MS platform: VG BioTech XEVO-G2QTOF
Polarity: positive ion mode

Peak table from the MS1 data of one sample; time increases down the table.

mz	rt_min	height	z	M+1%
250.129	2.40	3.2e2	-	-
184.097	2.41	3.3e2	-	-
250.128	2.41	4.7e2	-	-
186.959	2.41	4.9e2	-	-
141.958	2.41	4.6e2	-	-
158.003	2.42	6.3e2	-	-
171.995	2.42	3.5e2	-	-
141.956	2.43	4.4e2	-	-
182.984	2.43	4.6e2	-	-
128.950	2.43	6.6e2	-	-
111.023	2.44	3.2e2	-	-
113.963	2.44	3.1e2	-	-
158.002	2.45	6.7e2	-	-
128.954	2.46	2.8e2	-	-
203.138	2.46	5.4e2	-	-
129.019	2.46	3.0e2	-	-
141.956	2.46	4.8e2	-	-
171.990	2.46	2.8e2	-	-
186.956	2.47	6.3e2	-	-
249.120	2.47	4.7e2	-	-
141.958	2.48	4.2e2	-	-
171.993	2.48	3.9e2	-	-
158.082	2.48	3.7e2	-	-
111.020	2.48	3.4e2	-	-
130.008	2.48	3.2e2	-	-
203.139	2.48	2.9e2	-	-
235.143	2.49	6.8e2	-	-
169.973	2.50	2.7e2	-	-
220.118	2.51	3.1e2	-	-
202.952	2.51	4.9e2	-	-
169.977	2.52	4.4e2	-	-
130.006	2.52	3.3e2	-	-
158.001	2.52	6.9e2	-	-
130.010	2.53	2.8e2	-	-
171.993	2.54	3.9e2	-	-
182.987	2.54	3.7e2	-	-
128.953	2.54	3.1e2	-	-
251.146	2.54	4.8e2	-	-
186.957	2.55	5.0e2	-	-
169.980	2.55	4.6e2	-	-
207.048	2.56	3.8e2	-	-
130.008	2.57	3.3e2	-	-
158.000	2.57	3.0e2	-	-
182.988	2.57	4.4e2	-	-
335.110	2.57	3.3e2	-	-
199.987	2.57	2.9e2	-	-
186.954	2.58	4.0e2	-	-
112.019	2.58	2.8e2	-	-
266.162	2.58	2.9e2	-	-
202.950	2.58	3.3e2	-	-
169.977	2.58	4.8e2	-	-
177.054	2.58	3.7e2	-	-
335.106	2.58	2.9e2	-	-
163.040	2.58	3.2e2	-	-
171.993	2.59	4.6e2	-	-
257.650	2.59	3.2e2	2	42
111.020	2.60	3.5e2	-	-
186.957	2.60	5.3e2	-	-
141.958	2.61	4.6e2	-	-
113.964	2.63	4.0e2	-	-
130.007	2.63	3.5e2	-	-
169.980	2.64	2.8e2	-	-
202.948	2.64	4.0e2	-	-
111.019	2.65	4.7e2	-	-
705.168	2.65	2.9e2	-	-
515.108	2.66	4.9e2	-	-
803.146	2.66	3.6e2	-	-
141.962	2.66	2.7e2	-	-
251.141	2.66	3.6e2	-	-
110.016	2.66	2.8e2	-	-
803.121	2.67	3.3e2	-	-
705.169	2.67	4.7e2	-	-
707.188	2.67	4.6e2	-	-
341.063	2.67	3.6e2	-	-
710.192	2.67	7.2e2	1	23
516.117	2.68	3.2e2	-	-
803.138	2.68	4.0e2	-	-
128.950	2.69	5.4e2	-	-
710.221	2.70	2.9e2	-	-
235.143	2.71	4.1e2	1	18
287.119	2.71	3.9e2	-	-
186.954	2.71	5.4e2	-	-
202.950	2.72	3.0e2	-	-
251.136	2.72	3.1e2	-	-
128.948	2.73	3.6e2	-	-
182.985	2.73	3.6e2	-	-
709.208	2.73	6.3e2	-	-
709.178	2.73	3.4e2	-	-
171.994	2.74	3.5e2	-	-
169.977	2.74	5.5e2	-	-
307.167	2.74	3.2e2	-	-
691.199	2.75	2.8e2	-	-
355.102	2.75	2.8e2	-	-
287.116	2.75	5.4e2	-	-
660.175	2.75	3.8e2	-	-
707.177	2.76	4.3e2	-	-
202.951	2.76	3.8e2	-	-
141.955	2.76	2.9e2	-	-
710.200	2.76	3.9e2	-	-
709.207	2.77	7.6e2	-	-
130.008	2.77	2.8e2	-	-
307.166	2.77	2.8e2	-	-
111.985	2.78	3.3e2	-	-
182.983	2.78	3.4e2	1	16
707.181	2.78	3.3e2	-	-
186.956	2.80	5.1e2	-	-
709.206	2.80	5.7e2	-	-
141.958	2.80	3.8e2	-	-
192.067	2.80	3.2e2	-	-
707.191	2.80	3.1e2	-	-
206.098	2.80	4.6e2	-	-
660.177	2.80	4.1e2	-	-
192.064	2.80	3.1e2	-	-
186.959	2.81	5.1e2	-	-
146.059	2.82	3.9e2	-	-
660.166	2.82	2.9e2	-	-
308.094	2.82	2.9e2	-	-
181.086	2.82	6.7e2	-	-
172.075	2.82	3.4e2	-	-
182.985	2.82	3.0e2	-	-
154.989	2.83	2.9e2	-	-
660.180	2.83	3.0e2	-	-
707.181	2.84	4.3e2	-	-
130.065	2.84	6.9e2	-	-
179.035	2.84	4.3e2	-	-
515.110	2.84	3.0e2	-	-
174.091	2.85	7.4e2	-	-
163.038	2.85	6.9e2	-	-
169.976	2.85	4.9e2	-	-
128.948	2.85	3.1e2	-	-
692.190	2.85	3.2e2	-	-
158.003	2.85	7.3e2	-	-
660.171	2.85	3.3e2	1	26
172.075	2.85	4.7e2	-	-
186.953	2.85	3.7e2	-	-
711.190	2.86	3.1e2	-	-
171.991	2.86	4.0e2	-	-
705.163	2.86	3.7e2	-	-
182.984	2.86	3.6e2	-	-
707.188	2.87	6.1e2	-	-
707.207	2.87	2.8e2	-	-
128.951	2.87	5.4e2	-	-
186.958	2.87	4.8e2	-	-
711.200	2.87	3.8e2	-	-
708.185	2.87	4.4e2	-	-
692.176	2.87	3.6e2	-	-
707.176	2.87	5.7e2	-	-
705.175	2.88	5.6e2	-	-
692.189	2.88	3.2e2	1	45
177.054	2.88	4.9e2	-	-
242.138	2.88	3.1e2	-	-
169.979	2.88	2.8e2	-	-
705.164	2.89	4.4e2	1	39
130.061	2.89	4.3e2	-	-
191.087	2.89	2.9e2	-	-
174.092	2.90	5.9e2	-	-
708.198	2.90	3.0e2	-	-
169.976	2.90	3.3e2	-	-
708.189	2.90	2.9e2	-	-
141.958	2.90	3.5e2	-	-
691.166	2.90	3.2e2	-	-
692.181	2.91	3.0e2	-	-
295.066	2.91	3.0e2	-	-
111.021	2.91	4.4e2	-	-
174.088	2.91	4.8e2	-	-
177.056	2.91	2.8e2	-	-
628.165	2.91	3.7e2	-	-
202.952	2.92	2.9e2	-	-
710.218	2.92	3.7e2	-	-
710.200	2.93	4.8e2	-	-
691.196	2.93	3.7e2	1	36
774.219	2.93	5.1e2	-	-
171.994	2.93	4.4e2	-	-
186.957	2.94	5.0e2	-	-
707.206	2.94	3.2e2	-	-
774.198	2.94	3.1e2	-	-
629.168	2.94	2.8e2	-	-
169.976	2.94	5.3e2	-	-
773.240	2.94	5.2e2	-	-
629.181	2.94	3.1e2	-	-
709.209	2.94	5.6e2	1	41
113.964	2.94	2.7e2	-	-
130.967	2.96	6.8e2	-	-
774.224	2.96	2.8e2	-	-
169.981	2.97	3.6e2	-	-
141.955	2.97	2.8e2	-	-
355.104	2.97	7.1e2	-	-
112.017	2.97	2.7e2	-	-
111.020	2.97	4.0e2	-	-
353.089	2.97	4.0e2	-	-
354.091	2.97	3.8e2	-	-
181.047	2.97	3.2e2	-	-
158.003	2.98	7.5e2	-	-
110.021	2.98	6.1e2	-	-
128.946	2.98	3.7e2	-	-
171.992	2.98	3.2e2	-	-
595.171	2.98	2.9e2	-	-
181.051	2.98	2.8e2	-	-
186.957	2.98	4.7e2	-	-
186.951	2.99	3.1e2	-	-
515.125	2.99	2.7e2	-	-
169.977	3.01	3.9e2	-	-
613.176	3.01	2.8e2	-	-
130.966	3.01	6.9e2	-	-
355.101	3.01	5.4e2	-	-
111.017	3.01	2.8e2	-	-
149.076	3.02	6.0e2	-	-
261.125	3.03	4.5e2	-	-
169.979	3.03	4.4e2	-	-
130.159	3.03	4.3e2	1	18
171.990	3.03	3.7e2	-	-
130.970	3.04	3.0e2	-	-
261.129	3.04	4.3e2	-	-
171.995	3.04	3.5e2	-	-
454.020	3.05	5.3e2	-	-
601.082	3.05	5.9e2	-	-
395.054	3.05	2.8e2	-	-
561.111	3.06	6.8e2	-	-
149.072	3.06	6.3e2	-	-
449.046	3.06	3.6e2	-	-
135.044	3.06	5.0e2	-	-
145.065	3.06	3.0e2	-	-
401.163	3.07	7.3e2	-	-
543.134	3.07	6.3e2	1	55
551.127	3.07	6.0e2	-	-
728.189	3.07	3.2e2	-	-
728.675	3.07	3.1e2	-	-
913.699	3.07	6.8e2	-	-
395.060	3.07	5.8e2	-	-
764.134	3.07	5.3e2	-	-
175.147	3.07	3.5e2	-	-
561.607	3.07	3.1e2	-	-
1117.254	3.07	4.6e2	-	-
270.005	3.07	6.3e2	-	-
1114.205	3.07	4.9e2	1	57
735.148	3.07	3.4e2	-	-
912.701	3.07	3.1e2	-	-
1118.209	3.08	5.4e2	1	28
728.177	3.08	4.8e2	-	-
561.619	3.08	3.5e2	-	-
499.117	3.08	3.5e2	-	-
323.061	3.08	2.8e2	-	-
731.173	3.08	2.8e2	-	-
323.055	3.08	3.4e2	-	-
551.630	3.08	3.4e2	-	-
1090.260	3.08	3.1e2	2	122
141.958	3.08	3.5e2	-	-
454.026	3.08	4.0e2	-	-
377.089	3.08	3.9e2	-	-
735.157	3.09	3.6e2	2	85
182.985	3.09	3.3e2	-	-
499.122	3.09	3.1e2	-	-
737.655	3.09	3.0e2	-	-
135.042	3.09	4.4e2	-	-
551.132	3.09	4.1e2	-	-
402.171	3.09	2.7e2	-	-
762.090	3.09	5.2e2	-	-
1115.196	3.09	4.6e2	-	-
728.681	3.09	3.0e2	-	-
736.675	3.10	5.6e2	1	37
764.131	3.10	3.8e2	-	-
157.046	3.10	2.8e2	-	-
543.637	3.10	3.4e2	1	13
708.185	3.10	3.4e2	-	-
731.184	3.10	3.0e2	-	-
1063.300	3.10	2.9e2	-	-
762.121	3.10	6.6e2	-	-
1118.226	3.10	5.4e2	-	-
728.170	3.10	4.1e2	-	-
761.094	3.10	3.5e2	-	-
401.173	3.10	4.4e2	-	-
551.627	3.10	4.0e2	-	-
395.053	3.10	3.5e2	-	-
358.105	3.10	3.0e2	-	-
401.152	3.10	3.0e2	-	-
135.047	3.10	2.9e2	-	-
110.020	3.11	3.9e2	-	-
1114.185	3.11	3.5e2	-	-
543.135	3.11	4.1e2	-	-
157.051	3.11	3.8e2	-	-
474.256	3.11	3.7e2	-	-
709.201	3.11	3.4e2	-	-
544.133	3.11	2.9e2	-	-
139.040	3.11	3.1e2	-	-
129.056	3.11	2.9e2	-	-
171.102	3.11	5.4e2	-	-
551.124	3.11	5.0e2	-	-
395.070	3.11	2.9e2	-	-
153.091	3.12	3.0e2	-	-
558.608	3.12	4.7e2	-	-
377.090	3.12	4.5e2	-	-
111.044	3.12	2.8e2	-	-
762.098	3.12	4.4e2	-	-
601.091	3.12	7.6e2	-	-
270.004	3.12	4.4e2	-	-
378.217	3.12	4.1e2	1	25
219.148	3.12	3.4e2	-	-
762.124	3.13	4.1e2	-	-
171.106	3.13	3.7e2	-	-
130.966	3.15	4.1e2	-	-
344.133	3.15	3.4e2	-	-
217.145	3.15	2.9e2	-	-
128.951	3.15	3.6e2	-	-
454.010	3.15	2.8e2	-	-
757.221	3.15	7.0e2	-	-
186.957	3.16	3.4e2	-	-
757.208	3.16	3.3e2	1	53
130.962	3.16	2.9e2	-	-
165.056	3.16	6.9e2	-	-
611.177	3.16	3.2e2	-	-
217.156	3.16	7.1e2	-	-
611.162	3.16	5.3e2	-	-
365.064	3.16	3.4e2	-	-
611.155	3.17	3.1e2	-	-
319.109	3.17	2.8e2	-	-
560.117	3.17	2.8e2	-	-
217.153	3.17	4.5e2	-	-
762.111	3.17	2.8e2	-	-
394.065	3.17	3.6e2	-	-
165.049	3.18	6.5e2	-	-
354.091	3.18	5.3e2	-	-
354.097	3.19	4.5e2	-	-
130.007	3.19	3.1e2	-	-
130.962	3.19	2.7e2	-	-
169.976	3.19	3.8e2	-	-
219.103	3.20	7.3e2	-	-
186.955	3.20	4.4e2	-	-
110.020	3.21	5.4e2	-	-
171.991	3.21	2.8e2	-	-
356.116	3.22	2.9e2	-	-
217.160	3.23	3.7e2	-	-
182.986	3.24	3.2e2	-	-
353.082	3.24	3.2e2	-	-
169.977	3.24	5.0e2	-	-
141.958	3.24	3.4e2	-	-
130.007	3.24	3.4e2	-	-
186.954	3.25	4.4e2	-	-
127.076	3.25	3.3e2	-	-
356.110	3.25	2.8e2	-	-
356.105	3.26	3.9e2	-	-
111.023	3.28	3.5e2	-	-
127.072	3.28	3.1e2	-	-
293.114	3.28	6.1e2	-	-
111.019	3.28	4.4e2	-	-
456.069	3.28	3.1e2	-	-
127.077	3.28	3.2e2	-	-
423.176	3.29	6.8e2	-	-
353.091	3.29	3.0e2	-	-
478.151	3.29	5.1e2	1	26
182.983	3.29	2.9e2	-	-
294.120	3.30	3.4e2	-	-
110.021	3.30	4.9e2	-	-
405.165	3.30	3.1e2	-	-
177.055	3.31	3.7e2	-	-
147.044	3.31	5.0e2	-	-
478.160	3.31	4.8e2	-	-
158.003	3.31	7.1e2	-	-
294.118	3.31	3.6e2	-	-
182.986	3.32	4.3e2	-	-
165.055	3.32	4.2e2	-	-
110.019	3.32	4.0e2	-	-
128.950	3.32	5.1e2	-	-
478.149	3.32	3.7e2	-	-
164.043	3.33	3.3e2	-	-
186.956	3.33	3.9e2	-	-
225.076	3.34	3.2e2	-	-
207.065	3.34	6.1e2	-	-
291.176	3.35	7.5e2	-	-
291.171	3.35	6.9e2	-	-
395.072	3.35	4.5e2	-	-
186.952	3.35	3.3e2	-	-
178.058	3.35	2.9e2	-	-
182.987	3.35	2.8e2	-	-
182.983	3.36	3.1e2	-	-
207.063	3.36	4.2e2	-	-
202.950	3.36	3.0e2	-	-
141.958	3.36	2.9e2	-	-
130.007	3.37	3.1e2	-	-
158.000	3.38	4.6e2	-	-
559.609	3.38	6.6e2	-	-
270.005	3.38	3.7e2	-	-
1116.214	3.39	4.6e2	-	-
288.016	3.39	3.7e2	-	-
709.202	3.39	3.2e2	-	-
165.045	3.39	5.8e2	-	-
408.012	3.39	6.4e2	-	-
372.129	3.39	5.7e2	-	-
601.081	3.39	4.9e2	-	-
209.153	3.39	3.8e2	-	-
148.064	3.39	2.9e2	-	-
763.101	3.40	5.1e2	1	33
110.020	3.40	5.1e2	-	-
560.106	3.40	7.0e2	-	-
1115.191	3.40	3.2e2	-	-
470.161	3.40	3.0e2	-	-
145.029	3.40	5.4e2	-	-
399.153	3.40	3.0e2	-	-
375.066	3.40	3.7e2	-	-
400.157	3.41	6.7e2	-	-
470.151	3.41	3.7e2	-	-
